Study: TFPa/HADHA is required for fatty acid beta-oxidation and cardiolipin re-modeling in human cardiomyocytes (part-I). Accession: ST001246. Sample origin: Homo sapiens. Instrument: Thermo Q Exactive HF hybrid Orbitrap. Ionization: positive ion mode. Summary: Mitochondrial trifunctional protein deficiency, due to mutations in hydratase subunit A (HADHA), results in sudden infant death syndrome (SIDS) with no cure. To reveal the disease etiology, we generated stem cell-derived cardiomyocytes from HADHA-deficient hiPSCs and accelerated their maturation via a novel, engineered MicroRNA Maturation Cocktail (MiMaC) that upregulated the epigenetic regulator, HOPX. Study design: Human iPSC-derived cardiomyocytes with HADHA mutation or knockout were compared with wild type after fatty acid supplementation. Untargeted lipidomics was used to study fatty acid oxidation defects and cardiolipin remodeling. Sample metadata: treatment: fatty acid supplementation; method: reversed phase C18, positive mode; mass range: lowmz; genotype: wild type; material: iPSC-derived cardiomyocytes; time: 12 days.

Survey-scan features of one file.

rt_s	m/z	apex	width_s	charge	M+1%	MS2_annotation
319	734.5697	1.1e9	4	1	45
319	183.6389	1.2e7	4	-	-
319	768.5524	5.1e6	4	1	38
319	756.5513	4.1e6	5	1	49
320	836.6159	1.5e7	4	1	52
320	770.6040	7.6e6	3	1	49
321	750.5427	1.8e8	4	1	50	C43H77NO7P+
321	757.6216	3.0e6	3	1	45
321	776.5576	3.7e6	4	1	63	C45H78NO7P [M+H]+
323	700.5281	7.6e6	5	1	44	PE O-34:3, C39H74NO7P [M+H]+
324	190.1483	1.5e7	5	2	11
324	190.3988	6.7e6	5	-	-
324	760.5853	2.2e9	5	1	47	C42H82NO8P [M+H]+
324	190.1427	2.3e7	5	2	13
324	190.3933	1.1e7	5	-	-
325	761.6694	6.2e6	5	-	-
325	790.5586	6.6e7	5	1	44
325	782.5661	5.2e6	8	1	45	C42H82NNaO8P+
325	184.0733	4.4e6	6	-	-	C5H15NO4P+
327	768.5783	1.0e7	4	1	40
327	579.5344	2.1e7	4	1	41	C37H71O4+
327	810.6004	5.3e8	3	1	52	C46H84NO8P [M+H]+
327	149.0233	1.4e7	5	-	-	C8H5O3+
327	768.5514	1.0e7	3	1	39
327	726.5433	9.1e6	4	1	41	C41H76NO7P [M+H]+
327	770.6069	8.4e6	4	1	56
327	202.6464	5.7e6	3	2	13
327	832.5827	3.6e6	3	-	-
327	202.6524	3.3e6	3	2	12
327	786.5144	3.2e6	3	1	52
327	202.8971	2.9e6	3	-	-
327	742.5381	2.5e6	5	1	37
328	816.5750	2.5e6	11	1	48
328	786.6676	2.7e6	8	1	48
329	836.6158	2.2e7	4	1	57
329	733.6219	1.2e7	4	1	46	C41H85N2O6P [M+H]+
329	738.5430	2.9e6	4	1	43
329	692.5220	2.4e6	4	1	46
329	521.5117	2.7e6	4	-	-
330	538.5192	1.6e7	4	1	38	Cer 34:1;O2, C34H67NO3 [M+H]+
